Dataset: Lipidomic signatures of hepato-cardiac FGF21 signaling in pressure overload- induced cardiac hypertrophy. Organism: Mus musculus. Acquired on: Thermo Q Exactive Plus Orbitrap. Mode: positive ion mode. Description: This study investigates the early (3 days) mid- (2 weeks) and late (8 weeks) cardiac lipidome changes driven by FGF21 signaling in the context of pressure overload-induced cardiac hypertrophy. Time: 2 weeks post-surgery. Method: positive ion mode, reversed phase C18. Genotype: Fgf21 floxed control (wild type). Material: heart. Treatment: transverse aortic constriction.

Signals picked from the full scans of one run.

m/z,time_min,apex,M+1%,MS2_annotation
722.5268,9.59,7.5e6,48,
736.5427,9.59,3.0e6,48,
778.5907,9.59,2.8e6,52,
808.5795,9.62,4.1e6,47,
738.5432,9.67,4.1e6,44,
848.6152,9.75,1.0e8,57,C49H87NO8P+
770.5596,9.75,6.6e7,-,
855.6572,9.77,2.3e6,-,
745.6227,9.80,5.3e7,47,SM 37:1;O2; C42H85N2O6P [M+H]+
768.5501,9.81,8.6e8,41,
771.5631,9.81,1.2e7,18,
627.5345,9.81,8.2e6,44,
771.6372,9.83,2.4e6,52,
718.5751,9.87,1.8e7,43,PC O-32:1; C40H80NO7P [M+H]+
794.5675,9.89,7.8e7,49,
776.5578,9.89,5.0e6,54,
748.5859,9.92,2.2e7,45,PC 33:0; C41H82NO8P [M+H]+
634.5409,9.96,1.0e7,41,
796.6203,9.96,5.5e6,50,
807.5722,9.96,2.7e6,-,
820.6209,10.02,1.5e7,52,PC O-40:6; C48H86NO7P [M+H]+
744.5885,10.12,2.3e7,41,
862.6308,10.12,1.4e7,52,PC 42:6; C50H88NO8P [M+H]+
774.6017,10.16,3.4e7,44,
834.5812,10.20,2.2e6,51,
1488.0976,10.21,8.5e6,89,
744.5529,10.23,2.5e8,40,
836.6105,10.23,2.0e8,55,
771.6393,10.23,1.1e7,38,SM 39:2;O2; C44H87N2O6P [M+H]+
775.5893,10.23,7.0e6,-,
603.5345,10.23,3.4e6,35,C39H71O4+
184.0731,10.23,2.5e6,-,C5H15NO4P+
774.5862,10.26,7.8e6,-,
776.5533,10.29,3.8e8,44,C45H79NO7P+
812.6141,10.29,1.3e8,51,PC 38:3; C46H86NO8P [M+H]+
720.5913,10.29,3.8e7,41,PC O-32:0; C40H82NO7P [M+H]+
752.5591,10.29,1.6e7,47,
794.6044,10.29,6.7e6,52,PC O-38:5; C46H84NO7P [M+H]+
770.5718,10.29,4.6e6,42,C43H81NO8P+
782.5683,10.36,2.0e6,47,
802.5743,10.38,5.5e6,48,C47H81NO7P+
770.6070,10.40,2.3e6,39,
806.5686,10.46,3.0e7,41,
746.6053,10.50,3.2e7,45,
824.6146,10.52,2.3e7,50,C47H87NO8P+
658.5412,10.60,4.0e6,43,C41H72NO5+
850.6313,10.68,2.4e6,49,C49H89NO8P+
778.5748,10.82,7.4e6,47,
770.6055,10.91,3.0e6,47,
794.5628,10.92,9.4e7,37,
796.6205,10.92,4.3e6,58,
702.5443,10.97,1.3e7,41,C39H77NO7P+
770.5699,10.99,1.6e7,47,C43H81NO8P+
822.6359,10.99,2.3e6,48,PC O-40:5; C48H88NO7P [M+H]+
800.6148,11.00,3.3e7,51,C45H87NO8P+
752.5598,11.14,3.5e7,46,C43H79NO7P+
838.6302,11.18,2.7e7,49,
862.6309,11.24,1.6e7,54,PC 42:6; C50H88NO8P [M+H]+
759.6322,11.26,1.4e8,41,C43H88N2O6P+
684.2035,11.26,6.0e6,57,
778.5730,11.27,1.6e7,49,C45H81NO7P+
782.5682,11.27,8.0e6,49,
785.6518,11.27,6.0e6,46,C45H90N2O6P+
184.0731,11.27,2.1e6,-,
781.6179,11.29,3.7e6,45,C43H87N2O6P [M+Na]+
772.6199,11.35,4.8e6,-,PC O-36:2; C44H86NO7P [M+H]+
773.6232,11.39,2.3e6,-,
784.5821,11.45,2.8e6,42,
762.5972,11.46,7.5e7,-,C42H85NO8P+
763.6021,11.52,3.2e7,23,
811.6654,11.69,5.9e7,52,SM 42:3;O2; C47H91N2O6P [M+H]+
728.5594,11.69,2.2e7,42,C41H79NO7P+
184.0730,11.69,3.0e6,-,
754.5747,11.71,2.2e6,44,
788.6108,11.76,4.9e8,46,PC 36:1; C44H86NO8P [M+H]+
758.5694,11.76,3.7e6,46,C42H81NO8P+
785.6554,11.77,2.4e7,36,SM 40:2;O2; C45H89N2O6P [M+H]+
810.5961,11.86,6.1e6,47,
796.5820,11.93,1.3e7,48,PE 40:4; C45H82NO8P [M+H]+
566.5501,11.96,2.1e6,38,
846.6682,11.97,2.2e6,48,
820.5836,12.02,4.3e6,55,
838.6314,12.10,3.6e6,51,
610.5411,12.13,3.4e6,40,
720.5546,12.26,2.3e6,44,C39H79NO8P+
814.6293,12.29,2.3e7,53,PC 38:2; C46H88NO8P [M+H]+
778.5756,12.41,2.5e6,47,C45H80NO7P [M+H]+
636.5570,12.45,3.9e6,43,C39H74NO5+
641.5118,12.45,2.2e6,40,
773.6538,12.47,2.1e6,47,SM 39:1;O2; C44H89N2O6P [M+H]+
592.5669,12.50,3.1e6,38,
746.5703,12.65,1.7e7,47,
795.6350,13.01,2.0e6,48,
773.6510,13.04,3.4e7,45,SM 39:1;O2; C44H89N2O6P [M+H]+
813.6839,13.04,2.4e6,50,SM 42:2;O2; C47H93N2O6P [M+H]+
772.5865,13.07,4.0e6,42,
776.6167,13.13,3.4e6,48,C43H87NO8P+
830.6046,13.17,4.0e6,49,C49H85NO7P+
848.6516,13.17,2.5e6,48,
772.6218,13.17,2.1e6,-,
804.5889,13.20,4.3e7,59,
799.6668,13.20,3.4e7,36,SM 41:2;O2; C46H91N2O6P [M+H]+
802.6310,13.20,1.6e7,65,PC 37:1; C45H88NO8P [M+H]+
780.5906,13.20,9.4e6,47,C45H83NO7P+
800.6563,13.20,5.0e6,-,
834.5994,13.20,2.5e6,53,PC 40:6; C48H84NO8P [M+H]+
840.6469,13.20,2.2e6,49,
748.6222,13.23,1.1e7,47,PC O-34:0; C42H86NO7P [M+H]+
686.5726,13.26,7.5e6,46,DG 40:6; C43H72O5 [M+NH4]+
866.6627,13.26,2.1e6,56,
704.5597,13.30,5.0e6,41,C39H79NO7P+
774.6378,13.34,4.8e6,46,PC O-36:1; C44H88NO7P [M+H]+
760.5855,13.34,3.0e6,47,C42H83NO8P+
606.5823,13.34,2.6e6,-,
828.6462,13.34,2.6e6,48,C47H91NO8P+
730.5750,13.37,8.9e6,47,C41H81NO7P+
824.6504,13.37,3.4e6,53,
916.6777,13.37,2.4e6,64,PC 46:7; C54H94NO8P [M+H]+
813.6791,13.41,5.0e8,49,
780.5904,13.41,1.3e7,46,
758.2216,13.41,9.7e6,60,
184.0729,13.41,7.1e6,7,
787.6653,13.44,4.7e8,43,
612.5555,13.44,3.0e6,-,DG 34:1; C37H70O5 [M+NH4]+
662.5723,13.48,6.6e7,46,DG 38:4; C41H72O5 [M+NH4]+
790.6319,13.48,1.0e7,57,PC 36:0; C44H88NO8P [M+H]+
341.3042,13.48,4.6e6,23,
809.6504,13.48,3.1e6,46,
816.6462,13.51,4.9e7,49,PC 38:1; C46H90NO8P [M+H]+
756.5905,13.51,8.9e6,48,
782.6071,13.51,3.2e6,49,
594.5822,13.58,2.8e7,44,
576.5717,13.58,1.6e7,-,
774.6014,13.61,1.0e7,46,C43H85NO8P+
638.5725,13.61,7.4e6,43,
748.5861,13.61,2.3e6,-,
784.6667,13.65,7.3e6,-,HexCer 40:1;O2; C46H89NO8 [M+H]+
868.6784,13.65,3.4e6,51,
746.6086,13.65,3.4e6,51,
620.5984,13.69,1.8e7,43,
789.6833,13.69,1.0e7,45,
602.5875,13.69,9.1e6,43,C40H76NO2+
816.7020,13.69,6.2e6,-,
842.6623,13.69,4.6e6,54,PC 40:2; C48H92NO8P [M+H]+
707.7029,13.69,2.7e6,49,
678.6511,13.69,2.3e6,-,
827.6985,13.72,6.0e6,51,
664.5877,13.76,2.3e6,-,DG 38:3; C41H74O5 [M+NH4]+
801.6787,13.78,2.0e8,47,
823.6645,13.78,4.2e6,48,
608.5986,13.89,8.7e6,43,Cer 39:1;O2; C39H77NO3 [M+H]+
590.5878,13.89,4.9e6,42,C39H76NO2+
680.5832,13.89,2.4e6,41,C41H78NO6+
663.4538,13.90,2.1e6,44,
776.6532,13.90,2.0e6,46,PC O-36:0; C44H90NO7P [M+H]+
798.6828,13.94,4.1e6,51,HexCer 41:1;O2; C47H91NO8 [M+H]+
647.4592,13.97,2.7e7,46,
634.6142,13.97,1.4e7,45,
750.5592,13.97,8.4e6,53,
616.6033,13.97,7.2e6,42,
764.5746,13.97,5.3e6,51,
721.7184,13.97,2.3e6,49,
841.7138,14.00,2.0e6,56,SM 44:2;O2; C49H97N2O6P [M+H]+
815.6937,14.05,2.1e8,49,C47H96N2O6P+
744.5927,14.05,9.4e6,53,
727.5660,14.05,6.4e6,52,
837.6797,14.05,4.7e6,50,
184.0730,14.05,2.1e6,-,C5H15NO4P+
844.6773,14.10,2.8e6,51,PC 40:1; C48H94NO8P [M+H]+
648.6290,14.12,3.0e7,47,Cer 42:2;O2; C42H81NO3 [M+H]+
630.6181,14.12,1.4e7,48,C42H80NO2+
735.7338,14.12,4.9e6,51,
749.7492,14.12,3.2e6,53,
706.6821,14.12,3.1e6,47,
622.6137,14.15,4.0e7,45,Cer 40:1;O2; C40H79NO3 [M+H]+
604.6030,14.15,2.1e7,43,C40H78NO2+
709.7182,14.15,6.7e6,-,
723.7337,14.15,4.9e6,-,
680.6664,14.15,3.0e6,-,
812.6975,14.19,8.6e6,-,HexCer 42:1;O2; C48H93NO8 [M+H]+
834.6784,14.19,2.7e6,-,
794.6867,14.19,2.4e6,-,C48H93NO8 [M+H-H2O]+
870.6946,14.23,3.7e6,53,PC 42:2; C50H96NO8P [M+H]+
852.6478,14.23,2.5e6,60,C49H91NO8P+
670.6117,14.24,2.2e6,39,
650.6457,14.32,2.7e6,46,
824.6555,14.34,5.8e6,59,
829.7151,14.34,5.8e6,52,
624.6298,14.34,2.7e6,46,
668.6553,14.40,2.0e6,43,C42H85NO4 [M+H]+
636.6293,14.42,5.0e7,45,
618.6187,14.42,2.8e7,43,Cer 41:1;O2; C41H81NO3 [M+H-H2O]+
197.0803,14.42,1.2e7,-,
737.7494,14.42,4.3e6,50,
694.6821,14.42,2.2e6,45,
814.6646,14.46,4.4e8,2,
819.6235,14.46,1.9e7,-,
797.6449,14.46,5.8e6,59,
812.6587,14.46,3.5e6,-,
650.6441,14.65,5.7e7,48,
